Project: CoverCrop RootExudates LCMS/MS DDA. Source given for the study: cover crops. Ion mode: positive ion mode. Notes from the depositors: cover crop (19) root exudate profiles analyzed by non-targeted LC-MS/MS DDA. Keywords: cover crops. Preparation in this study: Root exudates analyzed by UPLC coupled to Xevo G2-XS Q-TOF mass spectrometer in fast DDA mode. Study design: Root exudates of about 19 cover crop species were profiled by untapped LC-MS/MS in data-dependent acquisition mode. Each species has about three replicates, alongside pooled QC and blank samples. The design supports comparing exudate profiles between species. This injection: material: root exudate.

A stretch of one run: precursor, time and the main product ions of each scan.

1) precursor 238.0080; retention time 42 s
strong (>30%): 174.025 111.032 105.008 105.000 88.038 70.030
medium (5-30%): 193.090 161.067 112.036 110.083

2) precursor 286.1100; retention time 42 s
strong (>30%): 269.113 173.061 155.045 85.040
medium (5-30%): 232.110 185.097 173.052 121.081 97.070 97.063

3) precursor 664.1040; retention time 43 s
strong (>30%): 428.036 232.084
medium (5-30%): 544.140 524.063 479.945 450.915 289.131 136.068 136.058 127.039

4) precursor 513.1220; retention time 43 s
strong (>30%): 467.100 380.103 374.116 369.106 340.141 275.986 239.105 209.082 139.063 111.043

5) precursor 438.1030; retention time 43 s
strong (>30%): 331.059 318.060 266.066 172.072
medium (5-30%): 349.091 332.077 319.071 310.098 236.050 155.046

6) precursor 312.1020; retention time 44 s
strong (>30%): 150.079
medium (5-30%): 269.135 247.129 246.061 215.042 163.128 160.116 140.038 133.044 111.062

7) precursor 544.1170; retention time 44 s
strong (>30%): 172.072
medium (5-30%): 484.166 382.088 308.031 257.064 210.071 173.082
weak (<5%): 499.061 109.025 83.071

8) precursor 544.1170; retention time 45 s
strong (>30%): 172.070
medium (5-30%): 382.090 368.099 326.175 310.097 304.047 296.076 229.078 220.050 172.083

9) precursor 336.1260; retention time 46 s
strong (>30%): 258.111 240.102
medium (5-30%): 259.115 258.120 246.115 241.106 228.100 212.108 122.062 121.032

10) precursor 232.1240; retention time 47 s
strong (>30%): 214.145 132.068 114.057
medium (5-30%): 145.071 133.070 132.901 132.074 127.012 83.085 72.083

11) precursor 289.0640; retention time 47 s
strong (>30%): 127.040
medium (5-30%): 258.116 205.017 198.107 128.080 128.052 128.043 127.061 127.033 111.046

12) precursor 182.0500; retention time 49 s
strong (>30%): 119.052 91.055
medium (5-30%): 136.076 123.043 118.063 111.058 97.969 95.051 83.071 77.039

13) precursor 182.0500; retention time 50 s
strong (>30%): 119.047 91.054 77.043
medium (5-30%): 136.075 100.938 97.971 95.051 95.046 92.053 77.039

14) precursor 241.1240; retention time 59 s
strong (>30%): 196.109 196.095 144.100 116.113 98.067
medium (5-30%): 164.963 142.905 127.982 118.920 116.075

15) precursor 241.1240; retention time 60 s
strong (>30%): 196.097 137.016 118.920
medium (5-30%): 197.107 154.017 128.107 109.974 99.049 86.036 84.085

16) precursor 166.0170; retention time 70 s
strong (>30%): 120.083 84.960
medium (5-30%): 151.066 149.030 133.046 124.019 122.021 103.050 91.057 77.039

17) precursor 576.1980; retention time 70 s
strong (>30%): 549.097 462.172 414.171 411.129 355.151 355.135 336.119 316.105 186.068 180.219

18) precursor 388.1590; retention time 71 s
strong (>30%): 127.040
medium (5-30%): 173.061 151.075 128.042 100.112
weak (<5%): 343.143 208.097 204.064 191.078

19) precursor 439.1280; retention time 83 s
strong (>30%): 118.087
medium (5-30%): 320.931 265.065 252.109 237.037 201.062 200.084 181.057 119.090 100.108

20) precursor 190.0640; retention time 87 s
strong (>30%): 163.037 149.053 148.056 84.958
medium (5-30%): 148.091 135.094 133.020 121.074 118.040 112.041

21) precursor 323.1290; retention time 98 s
strong (>30%): 143.084
medium (5-30%): 305.071 280.120 249.971 206.071 186.915 171.079 166.892 135.073 99.092

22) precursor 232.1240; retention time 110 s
strong (>30%): 214.144 132.065 114.053
medium (5-30%): 132.074 115.062 114.060 86.066 85.032 72.049 72.043

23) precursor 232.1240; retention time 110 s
strong (>30%): 214.143 132.064 114.061
medium (5-30%): 215.146 132.072 115.040 114.055 85.028 84.044 72.047

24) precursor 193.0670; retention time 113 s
strong (>30%): 133.069 107.049 105.072 103.057
medium (5-30%): 150.096 135.051 135.042 131.056 79.057 77.041

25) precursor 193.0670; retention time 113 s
strong (>30%): 133.066 105.070
medium (5-30%): 150.097 135.045 120.055 107.050 105.080 103.060 103.051 79.053

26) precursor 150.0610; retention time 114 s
strong (>30%): 107.049 106.070 105.071 103.053 79.057
medium (5-30%): 135.067 133.066 115.056 94.043 77.039

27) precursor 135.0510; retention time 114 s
strong (>30%): 107.057 107.048
medium (5-30%): 108.049 105.073 101.037 92.057 91.054 80.049 79.057 77.039

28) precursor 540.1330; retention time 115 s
strong (>30%): 495.129 378.140 378.114 378.099 361.105 349.089 262.163 244.151
medium (5-30%): 379.113 350.970

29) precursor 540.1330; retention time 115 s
strong (>30%): 379.120 378.102 262.165
medium (5-30%): 505.050 388.167 378.119 361.103 340.137 253.080 244.160

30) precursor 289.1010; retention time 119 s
strong (>30%): 211.091 211.081 205.109 199.085 127.040
medium (5-30%): 236.089 220.927 198.105 171.099 85.056
